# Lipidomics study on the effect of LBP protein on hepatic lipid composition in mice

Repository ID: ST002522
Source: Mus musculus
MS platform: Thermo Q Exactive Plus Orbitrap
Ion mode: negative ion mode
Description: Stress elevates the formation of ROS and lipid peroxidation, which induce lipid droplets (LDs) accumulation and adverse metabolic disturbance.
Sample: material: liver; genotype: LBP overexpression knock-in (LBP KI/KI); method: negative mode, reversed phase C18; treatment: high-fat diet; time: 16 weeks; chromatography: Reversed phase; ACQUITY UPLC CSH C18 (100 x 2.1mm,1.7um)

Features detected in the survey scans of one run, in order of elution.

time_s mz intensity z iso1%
746 215.024 6.1e4 - -
746 215.064 5.4e4 - -
746 254.937 5.1e4 - -
746 363.940 4.4e4 - -
748 730.571 3.1e5 1 36
748 301.541 1.6e5 - -
748 344.133 9.3e4 - -
748 272.230 7.2e4 - -
748 239.948 7.2e4 - -
748 307.189 7.1e4 - -
748 513.376 4.6e4 - -
748 522.192 4.4e4 - -
748 763.571 4.2e4 - -
748 249.148 3.9e4 - -
749 961.612 3.1e5 1 52
749 977.584 2.8e5 1 46
749 771.631 2.8e5 1 43
749 848.644 2.8e5 1 62
749 957.600 2.7e5 1 52
749 913.561 2.3e5 1 57
749 207.914 2.0e5 - -
749 883.617 2.0e5 1 50
749 1025.588 1.8e5 1 43
749 236.103 1.2e5 - -
749 208.165 1.1e5 - -
749 973.586 1.1e5 1 68
749 945.635 1.0e5 1 93
749 1093.575 1.0e5 - -
749 1013.623 9.9e4 - -
749 361.161 9.6e4 - -
749 1233.559 9.1e4 - -
749 221.153 9.0e4 - -
749 1041.572 8.3e4 - -
749 863.680 7.7e4 - -
749 225.958 7.6e4 - -
749 1161.560 7.1e4 - -
749 1109.557 6.2e4 - -
749 403.262 5.5e4 - -
749 406.878 5.4e4 - -
749 279.231 4.6e4 - -
749 299.221 4.5e4 - -
749 281.174 4.4e4 - -
749 283.153 3.9e4 - -
749 225.148 3.8e4 - -
750 1029.600 2.8e5 1 60
750 379.266 2.2e5 - -
750 1171.589 2.1e5 1 67
750 1045.573 1.9e5 1 52
750 1113.559 1.5e5 1 39
750 1097.587 1.5e5 1 72
750 1165.574 1.2e5 1 68
750 682.527 1.1e5 - -
750 1239.576 1.0e5 - -
750 1181.547 1.0e5 - -
750 491.356 9.9e4 - -
750 870.663 9.1e4 - -
750 334.895 7.6e4 - -
750 213.013 7.5e4 - -
750 1103.535 7.3e4 - -
750 215.986 6.4e4 - -
750 201.939 5.8e4 - -
750 905.596 5.3e4 - -
750 208.170 4.8e4 - -
750 309.169 4.5e4 - -
750 284.193 4.5e4 - -
750 202.938 4.4e4 - -
750 303.143 4.3e4 - -
750 499.326 4.0e4 - -
752 505.329 1.1e5 1 44
752 255.122 7.6e4 - -
752 299.959 5.3e4 - -
752 281.210 5.3e4 - -
752 472.333 4.9e4 - -
752 223.132 4.9e4 - -
752 227.163 4.6e4 - -
752 247.981 4.6e4 - -
752 257.210 4.4e4 - -
752 223.096 4.4e4 - -
752 205.070 4.3e4 - -
752 230.047 4.2e4 - -
752 292.043 3.9e4 - -
753 709.539 2.3e5 1 47
753 231.122 4.2e4 - -
756 844.647 1.8e5 1 52
757 764.609 6.6e4 - -
759 526.864 7.2e4 1 43
759 352.909 4.0e4 - -
760 756.587 5.0e4 - -
760 454.844 4.2e4 - -
761 524.845 1.2e5 - -
761 386.857 7.7e4 - -
763 840.569 1.0e5 1 49
763 908.556 5.0e4 - -
763 630.809 4.4e4 - -
763 704.810 4.3e4 - -
763 392.836 4.0e4 - -
763 534.826 4.0e4 - -
764 666.837 1.4e5 - -
764 325.904 4.1e4 - -
764 798.597 4.1e4 - -
766 763.605 1.2e5 - -
766 702.808 6.8e4 - -
766 214.950 6.1e4 - -
766 802.812 5.8e4 - -
766 730.819 5.1e4 - -
766 214.992 4.8e4 - -
766 215.027 3.9e4 - -
767 706.556 8.1e4 - -
767 990.642 5.1e4 - -
767 395.905 4.1e4 - -
768 936.575 2.7e5 1 45
768 844.639 2.6e5 - -
768 362.938 1.9e5 - -
768 922.655 1.4e5 1 71
768 846.639 1.3e5 1 54
768 871.658 7.3e4 - -
768 808.527 5.2e4 - -
768 770.795 5.1e4 - -
768 798.807 4.7e4 - -
768 254.937 4.0e4 - -
770 859.685 1.4e5 1 79
770 776.812 5.3e4 - -
770 536.819 5.2e4 - -
770 844.798 5.0e4 - -
770 506.858 4.2e4 - -
771 707.591 2.9e5 - -
771 592.833 1.0e5 - -
771 488.890 7.4e4 - -
771 712.834 5.6e4 - -
771 460.822 5.5e4 - -
773 845.638 1.9e5 - -
773 964.627 1.6e5 1 60
773 404.926 7.8e4 - -
773 901.658 5.9e4 - -
773 468.832 5.3e4 - -
773 740.780 4.2e4 - -
774 833.671 2.4e5 1 49
774 682.816 4.8e4 - -
774 482.872 4.8e4 - -
774 827.386 4.8e4 - -
774 336.892 4.4e4 - -
774 380.269 4.0e4 - -
775 588.687 1.2e5 - -
775 724.453 1.1e5 - -
775 420.903 6.5e4 - -
775 430.859 5.5e4 - -
775 586.685 5.4e4 - -
775 309.169 4.5e4 - -
775 494.834 4.3e4 - -
775 760.838 4.3e4 - -
775 939.625 4.0e4 - -
777 301.544 8.5e4 - -
777 498.912 7.2e4 - -
777 256.861 4.2e4 - -
778 754.820 4.0e4 - -
778 590.819 3.9e4 - -
780 804.572 6.8e4 - -
781 877.696 1.1e5 - -
781 360.972 3.9e4 - -
782 1049.631 2.1e5 1 49
782 1117.618 1.3e5 1 41
782 835.642 1.2e5 1 53
782 903.629 1.1e5 - -
782 971.616 8.4e4 - -
782 1185.603 7.2e4 - -
782 1039.603 7.1e4 - -
782 214.992 4.4e4 - -
782 1059.589 4.3e4 - -
782 262.136 4.1e4 - -
784 511.849 6.5e4 - -
784 1111.601 4.2e4 - -
784 318.869 4.1e4 - -
785 310.856 4.0e4 - -
786 248.885 4.3e4 - -
786 579.238 3.9e4 - -
786 464.877 3.9e4 - -
788 858.663 9.0e4 - -
788 666.601 5.9e4 - -
789 332.920 8.7e4 - -
789 380.861 4.7e4 - -
789 452.861 4.0e4 - -
790 722.491 2.1e5 1 44
790 640.585 9.7e4 - -
792 719.491 9.7e4 1 29
792 708.825 8.5e4 - -
792 586.685 5.8e4 - -
792 788.776 4.1e4 - -
793 728.808 5.8e4 - -
793 722.436 3.9e4 - -
795 792.532 3.0e5 1 45
795 710.626 1.9e5 1 47
795 700.598 1.3e5 1 65
795 556.877 1.0e5 - -
795 400.845 5.4e4 - -
795 540.901 4.0e4 - -
796 668.571 2.2e5 - -
796 695.590 1.3e5 - -
796 566.834 8.4e4 - -
796 740.780 4.4e4 - -
796 570.834 3.9e4 - -
798 684.610 3.0e5 1 44
798 674.582 1.2e5 - -
798 634.821 7.5e4 - -
798 662.833 7.1e4 - -
798 526.848 4.8e4 - -
798 636.824 4.5e4 - -
798 479.865 4.4e4 - -
799 587.687 5.7e4 - -
799 301.541 5.2e4 - -
799 672.792 4.7e4 - -
799 323.907 4.1e4 - -
800 669.575 1.8e5 - -
800 264.765 6.0e4 - -
800 522.831 4.4e4 - -
800 425.862 4.1e4 - -
800 233.929 3.9e4 - -
802 314.930 6.4e4 - -
802 534.826 5.8e4 - -
802 217.106 4.4e4 - -
802 515.893 4.3e4 - -
803 682.595 1.2e5 1 50
803 650.794 5.0e4 - -
803 223.095 4.2e4 - -
803 324.848 3.9e4 - -
804 764.502 2.0e5 - -
804 832.640 1.7e5 1 46
804 650.864 1.6e5 - -
804 924.575 1.4e5 - -
804 910.655 1.1e5 - -
804 589.898 4.6e4 - -
804 639.853 3.9e4 - -
806 874.694 8.6e4 - -
806 454.844 4.9e4 - -
807 678.601 1.7e5 - -
807 436.875 1.6e5 - -
807 847.686 6.3e4 - -
807 786.839 5.4e4 - -
807 513.376 4.2e4 - -
809 644.847 6.6e4 - -
810 726.555 1.6e5 1 51
810 1018.735 7.7e4 - -
811 472.831 6.1e4 - -
811 215.024 5.5e4 - -
811 249.806 4.1e4 - -
813 1005.617 7.1e4 - -
813 350.123 4.4e4 - -
813 245.101 4.0e4 - -
814 849.657 2.1e5 1 56
814 1131.633 1.8e5 1 66
814 917.645 1.7e5 1 60
814 1199.619 1.3e5 1 41
814 985.632 1.2e5 1 66
814 989.644 1.1e5 - -
814 1057.631 9.9e4 - -
814 1053.620 9.4e4 - -
814 1073.601 8.1e4 - -
814 911.649 7.9e4 - -
814 799.664 7.7e4 - -
814 1121.606 7.5e4 - -
814 1267.609 7.1e4 - -
814 214.922 6.1e4 - -
814 344.133 6.1e4 - -
814 1209.577 5.8e4 - -
814 876.676 5.6e4 - -
814 213.013 5.5e4 - -
814 214.992 5.0e4 - -
814 225.148 4.0e4 - -
814 231.122 4.0e4 - -
815 1141.590 6.4e4 - -
815 1193.604 6.1e4 - -
815 329.231 6.0e4 - -
815 250.979 5.6e4 - -
815 493.239 5.3e4 - -
815 460.327 4.8e4 - -
815 295.189 4.1e4 - -
815 203.091 4.0e4 - -
815 262.136 3.9e4 - -
817 282.250 4.3e4 - -
818 301.543 1.1e5 - -
818 312.874 5.5e4 - -
820 294.951 1.4e5 - -
820 872.679 1.3e5 1 71
821 289.127 5.2e4 - -
821 281.210 4.0e4 - -
822 605.885 4.2e4 - -
822 464.877 4.0e4 - -
824 203.058 1.2e5 - -
824 770.795 4.5e4 - -
824 827.386 4.2e4 - -
824 366.872 4.1e4 - -
825 385.936 7.6e4 - -
825 352.910 4.7e4 - -
825 494.834 4.1e4 - -
826 572.849 1.4e5 - -
826 376.901 1.0e5 - -
826 594.846 6.9e4 - -
826 393.891 6.7e4 - -
826 330.865 6.4e4 - -
826 255.195 5.8e4 - -
826 540.818 5.6e4 - -
826 648.850 4.7e4 - -
826 1346.204 4.6e4 - -
826 746.484 4.3e4 - -
828 582.877 2.7e5 - -
828 530.862 2.7e5 - -
828 760.603 2.2e5 1 47
828 705.593 1.7e5 - -
828 718.851 9.3e4 - -
828 791.532 7.7e4 - -
828 550.860 7.0e4 - -
828 562.821 6.3e4 - -
828 587.687 6.3e4 - -
828 514.816 5.1e4 - -
828 427.857 4.2e4 - -
828 426.847 4.1e4 - -
828 227.163 4.0e4 - -
829 780.532 1.8e5 - -
829 536.880 1.4e5 - -
829 698.625 1.2e5 - -
829 317.949 7.0e4 - -
829 566.900 7.0e4 - -
829 384.872 6.9e4 - -
829 215.067 5.7e4 - -
829 792.789 5.4e4 - -
829 296.229 4.9e4 - -
829 798.808 4.0e4 - -
829 247.981 3.9e4 - -
829 608.888 3.8e4 - -
830 598.850 2.2e5 - -
830 504.862 1.6e5 - -
830 380.712 1.3e5 - -
830 301.543 1.3e5 - -
830 734.825 1.2e5 - -
830 724.868 1.2e5 - -
830 692.851 9.0e4 - -
830 754.652 8.7e4 - -
830 730.819 8.5e4 - -
830 724.800 8.5e4 - -
830 300.900 7.9e4 - -
830 686.834 6.1e4 - -
830 370.884 5.8e4 - -
830 424.908 5.2e4 - -
830 536.819 5.2e4 - -
830 316.034 4.7e4 - -
830 363.940 4.4e4 - -
830 214.989 4.2e4 - -
830 327.919 4.2e4 - -
830 238.868 3.9e4 - -
832 679.578 2.3e5 1 63
832 258.914 1.9e5 - -
832 322.902 1.7e5 - -
832 458.877 1.3e5 - -
832 498.846 7.5e4 - -
832 618.847 6.6e4 - -
832 332.858 5.8e4 - -
832 470.869 5.8e4 - -
832 447.906 5.4e4 - -
832 513.376 5.3e4 - -
832 430.859 5.1e4 - -
832 506.858 5.0e4 - -
832 582.806 4.9e4 - -
832 201.939 3.9e4 - -
832 429.858 3.9e4 - -
833 656.881 2.0e5 - -
833 702.519 1.7e5 - -
833 700.521 1.4e5 - -
833 620.595 1.3e5 - -
833 301.538 9.6e4 - -
833 537.897 9.5e4 - -
833 469.910 8.2e4 - -
833 672.793 7.1e4 - -
833 379.919 6.7e4 - -
833 604.806 6.3e4 - -
833 392.835 6.2e4 - -
833 475.884 5.6e4 - -
833 589.898 5.2e4 - -
833 294.177 4.5e4 - -
833 256.861 4.3e4 - -
833 310.855 4.2e4 - -
834 846.655 3.2e5 1 55
834 924.670 2.0e5 - -
834 696.611 9.0e4 1 68
834 580.863 8.8e4 - -
834 404.879 8.6e4 - -
834 472.914 6.9e4 - -
834 325.860 6.1e4 - -
834 438.871 5.7e4 - -
834 259.035 4.1e4 - -
836 938.590 2.5e5 - -
836 778.517 1.3e5 - -
836 390.890 1.2e5 - -
836 452.845 1.1e5 - -
836 392.893 7.2e4 - -
836 232.913 5.9e4 - -
836 315.831 4.3e4 - -
836 482.872 4.0e4 - -
837 672.855 7.3e4 - -
837 454.844 5.7e4 - -
839 810.542 9.6e4 - -
839 728.637 6.4e4 - -
